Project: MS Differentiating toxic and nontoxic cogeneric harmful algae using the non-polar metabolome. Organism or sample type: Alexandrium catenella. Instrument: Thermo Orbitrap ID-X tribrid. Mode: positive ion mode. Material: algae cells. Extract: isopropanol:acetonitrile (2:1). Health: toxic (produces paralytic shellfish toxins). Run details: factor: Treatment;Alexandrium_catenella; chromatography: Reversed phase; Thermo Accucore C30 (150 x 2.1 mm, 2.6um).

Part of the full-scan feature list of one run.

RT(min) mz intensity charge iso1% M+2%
7.16 973.795 1.9e6 - - -
7.16 1723.403 1.5e6 1 84 -
7.16 1762.312 1.4e6 - - -
7.16 950.793 1.4e6 - - -
7.16 1749.418 1.1e6 1 96 -
7.16 1182.948 1.0e6 1 88 -
7.16 941.721 1.0e6 1 52 -
7.16 917.738 8.4e5 - - -
7.16 928.722 8.3e5 - - -
7.16 1735.293 2.7e6 - - -
7.16 173.448 2.1e6 - - -
7.16 884.735 1.9e6 - - -
7.16 595.472 1.8e6 1 56 -
7.16 1782.369 1.3e6 - - -
7.16 869.665 9.9e5 - - -
7.16 982.801 9.9e5 - - -
7.16 903.726 9.1e5 - - -
7.16 1299.032 6.2e5 - - -
7.16 907.622 5.6e5 - - -
7.17 914.707 3.0e6 - - -
7.17 983.753 2.3e6 - - -
7.17 173.449 2.2e6 - - -
7.17 982.749 2.1e6 - - -
7.17 1008.765 1.9e6 1 63 -
7.17 942.776 1.6e6 1 73 -
7.17 945.610 1.3e6 - - -
7.17 1065.831 1.2e6 - - -
7.17 961.738 1.1e6 - - -
7.17 1823.433 9.4e5 1 115 72
7.17 879.232 7.9e5 - - -
7.17 894.248 7.6e5 - - -
7.17 1781.366 7.2e5 - - -
7.17 1797.418 6.5e5 1 164 -
7.17 1850.962 6.2e5 - - -
7.17 1196.964 6.2e5 - - -
7.18 874.692 5.1e6 1 56 -
7.18 942.754 4.5e6 1 62 -
7.18 888.765 3.0e6 1 58 -
7.18 798.661 2.1e6 1 56 -
7.18 927.719 2.0e6 - - -
7.18 968.791 1.6e6 1 67 -
7.18 928.739 1.4e6 1 82 -
7.18 569.457 1.3e6 - - -
7.18 848.677 1.2e6 1 74 -
7.18 834.719 1.2e6 - - -
7.18 1456.106 9.2e5 - - -
7.18 919.738 8.5e5 - - -
7.18 998.838 8.1e5 - - -
7.18 1708.275 6.0e5 - - -
7.19 948.786 5.3e6 1 84 -
7.19 916.729 2.4e6 - - -
7.19 1760.305 1.8e6 1 115 -
7.19 1734.289 1.7e6 - - -
7.19 1736.298 1.5e6 1 85 -
7.19 933.716 1.3e6 - - -
7.19 1763.318 8.5e5 - - -
7.19 1807.382 6.3e5 - - -
7.20 838.750 3.7e6 1 51 -
7.20 1024.854 2.1e6 1 56 -
7.20 1038.870 1.2e6 1 97 51
7.20 892.796 7.6e5 - - -
7.20 1833.395 6.8e5 - - -
7.21 1034.817 1.8e6 1 83 43
7.21 1883.412 1.4e6 1 144 -
7.21 824.677 1.2e6 - - -
7.21 1859.407 1.1e6 - - -
7.21 969.694 8.5e5 1 61 -
7.21 985.747 8.1e5 1 63 -
7.21 1006.807 8.0e5 1 93 -
7.21 903.746 7.1e5 - - -
7.21 1420.130 6.4e5 - - -
7.22 1019.710 4.2e6 1 66 20
7.22 956.782 3.8e6 1 23 -
7.22 1229.346 3.6e6 1 82 69
7.22 959.731 2.7e6 1 80 -
7.22 371.316 2.0e6 - - -
7.22 1009.805 1.7e6 - - -
7.22 1048.833 1.5e6 1 53 45
7.22 860.734 1.4e6 - - -
7.22 984.765 1.2e6 - - -
7.22 1064.828 8.2e5 - - -
7.22 869.721 8.2e5 - - -
7.22 935.843 6.3e5 - - -
7.23 992.849 2.1e6 1 54 -
7.23 944.740 1.2e6 - - -
7.23 1023.821 9.0e5 - - -
7.23 1022.817 8.6e5 - - -
7.24 922.771 3.8e6 1 65 -
7.24 922.786 2.3e6 1 73 27
7.24 1407.138 1.5e6 1 87 39
7.24 1006.865 1.3e6 - - -
7.24 930.767 1.2e6 - - -
7.24 856.703 1.1e6 1 66 -
7.24 744.654 9.8e5 - - -
7.24 943.679 7.8e5 - - -
7.24 967.816 6.3e5 - - -
7.24 1023.878 6.2e5 - - -
7.25 908.770 4.0e6 1 62 25
7.25 964.796 3.5e6 1 81 -
7.25 800.716 2.7e6 1 60 16
7.25 906.776 2.0e6 1 82 -
7.25 1886.429 1.8e6 1 74 -
7.25 918.746 1.2e6 1 60 -
7.25 1008.855 1.1e6 1 83 -
7.25 825.680 9.3e5 - - -
7.25 279.159 6.2e5 - - -
7.25 1024.781 5.9e5 - - -
7.26 908.734 3.9e6 1 75 -
7.26 850.692 1.8e6 1 63 -
7.26 882.719 1.4e6 1 86 -
7.26 915.716 1.3e6 - - -
7.26 978.812 1.2e6 1 73 -
7.26 1860.414 1.1e6 - - -
7.26 845.723 1.1e6 - - -
7.26 1764.336 9.5e5 1 142 85
7.26 909.637 8.3e5 - - -
7.26 917.722 8.0e5 1 79 -
7.26 918.755 7.8e5 1 91 -
7.26 819.707 7.2e5 - - -
7.26 982.842 6.9e5 - - -
7.27 867.648 3.7e6 1 60 -
7.27 1707.350 1.7e6 1 109 67
7.27 1683.350 1.1e6 1 57 -
7.27 1738.320 1.1e6 1 95 97
7.27 992.828 8.1e5 1 74 -
7.27 957.796 6.2e5 - - -
7.27 1326.029 6.1e5 - - -
7.27 906.812 4.5e6 1 49 30
7.27 946.843 3.5e6 1 63 24
7.27 900.708 3.3e6 1 47 -
7.27 890.780 3.0e6 1 56 -
7.27 867.705 2.2e6 1 41 -
7.27 920.828 2.2e6 1 84 25
7.27 1376.952 2.1e6 1 79 35
7.27 876.708 1.8e6 1 61 29
7.27 1657.335 1.0e6 1 163 -
7.27 810.719 9.8e5 - - -
7.27 966.812 9.1e5 - - -
7.27 1022.871 7.4e5 - - -
7.27 865.759 6.6e5 - - -
7.27 954.812 5.6e5 - - -
7.28 870.755 4.3e6 1 61 29
7.28 762.661 3.7e6 1 50 -
7.28 886.750 2.7e6 1 62 -
7.28 492.405 1.6e6 - - -
7.28 868.760 1.4e6 1 60 -
7.28 841.689 1.4e6 1 34 -
7.28 842.745 1.0e6 1 49 -
7.28 956.827 9.6e5 1 64 -
7.28 861.738 7.4e5 - - -
7.28 846.726 6.5e5 - - -
7.28 832.739 5.7e5 1 76 -
7.28 941.801 5.6e5 - - -
7.29 912.708 5.3e6 1 53 -
7.29 882.755 2.0e6 1 61 -
7.29 1862.432 1.3e6 1 53 30
7.30 942.745 3.7e6 - - -
7.30 791.616 2.6e6 1 42 -
7.30 943.736 1.7e6 - - -
7.30 896.770 1.3e6 1 55 -
7.30 882.668 1.2e6 - - -
7.30 1011.821 1.1e6 - - -
7.30 1421.153 1.0e6 1 95 53
7.30 774.661 9.9e5 1 61 -
7.30 1019.785 9.4e5 1 59 -
7.30 942.724 8.1e5 - - -
7.30 870.718 7.0e5 - - -
7.30 817.632 6.9e5 - - -
7.30 1913.453 6.5e5 1 55 -
7.31 1074.848 4.2e6 1 101 25
7.31 1124.864 3.8e6 1 73 44
7.31 1045.725 3.4e6 1 74 -
7.31 962.781 3.4e6 1 57 -
7.31 995.710 2.9e6 1 73 34
7.31 1068.801 2.0e6 1 67 28
7.31 824.713 1.5e6 1 57 22
7.31 994.843 1.4e6 1 63 -
7.31 1032.859 1.4e6 1 55 -
7.31 479.392 9.9e5 - - -
7.31 838.728 8.4e5 1 60 -
7.31 952.739 8.3e5 - - -
7.31 848.771 6.7e5 - - -
7.31 754.635 6.7e5 - - -
7.31 945.694 5.9e5 1 75 -
7.32 1006.843 5.3e6 1 69 -
7.32 1020.859 2.1e6 1 101 20
7.32 980.828 1.9e6 1 82 -
7.32 724.645 1.1e6 1 60 -
7.32 1402.968 1.0e6 1 74 47
7.33 1303.364 2.6e6 1 117 107
7.33 912.766 2.5e6 - - -
7.33 764.677 2.5e6 1 52 -
7.33 834.755 1.5e6 1 77 -
7.33 869.663 1.2e6 1 69 -
7.33 1143.369 7.6e5 - - -
7.33 849.774 7.2e5 - - -
7.33 815.686 7.0e5 - - -
7.33 1046.875 6.5e5 1 81 -
7.33 1416.030 6.2e5 1 103 -
7.33 1306.385 5.7e5 1 100 -
